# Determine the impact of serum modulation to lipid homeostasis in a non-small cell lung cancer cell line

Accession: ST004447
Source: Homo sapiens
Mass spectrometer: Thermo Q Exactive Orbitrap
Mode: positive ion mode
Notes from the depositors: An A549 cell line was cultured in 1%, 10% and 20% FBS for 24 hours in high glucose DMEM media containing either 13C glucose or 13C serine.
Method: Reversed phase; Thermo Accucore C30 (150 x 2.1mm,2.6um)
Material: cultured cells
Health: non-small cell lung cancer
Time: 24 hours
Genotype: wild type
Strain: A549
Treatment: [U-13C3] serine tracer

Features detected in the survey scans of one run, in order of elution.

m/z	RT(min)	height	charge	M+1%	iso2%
850.249	17.59	1.8e5	-	-	-
906.669	17.59	1.5e5	-	-	-
241.101	17.59	1.2e5	-	-	-
768.041	17.60	5.8e5	1	79	-
848.535	17.60	3.4e5	-	-	-
1159.325	17.60	2.7e5	2	86	-
623.502	17.60	2.2e5	-	-	-
1136.835	17.60	1.7e5	-	-	-
372.317	17.60	1.5e5	-	-	-
322.076	17.60	1.5e5	-	-	-
694.327	17.60	1.1e5	-	-	-
794.549	17.60	1.0e5	-	-	-
602.445	17.60	9.9e4	-	-	-
682.560	17.61	4.5e5	-	-	-
1146.821	17.61	3.8e5	-	-	-
752.556	17.61	2.0e5	-	-	-
996.664	17.61	1.9e5	-	-	-
684.567	17.61	1.6e5	-	-	-
905.591	17.61	1.5e5	-	-	-
443.339	17.61	1.4e5	-	-	-
275.257	17.61	1.1e5	-	-	-
221.635	17.61	9.0e4	-	-	-
1133.314	17.62	5.9e5	2	107	-
769.555	17.62	4.4e5	2	90	-
664.489	17.62	3.4e5	1	54	-
849.540	17.62	3.0e5	-	-	-
1171.829	17.62	2.2e5	-	-	-
884.614	17.62	2.2e5	-	-	-
1162.794	17.62	2.1e5	-	-	-
1145.312	17.62	2.0e5	2	182	-
749.294	17.62	1.7e5	-	-	-
600.466	17.62	1.7e5	-	-	-
820.521	17.63	4.2e5	1	63	-
928.587	17.63	3.9e5	1	54	-
1160.838	17.63	3.2e5	-	-	-
1158.823	17.63	3.0e5	1	77	-
838.508	17.63	2.2e5	-	-	-
1161.340	17.63	2.0e5	-	-	-
812.517	17.63	2.0e5	-	-	-
222.427	17.63	1.9e5	-	-	-
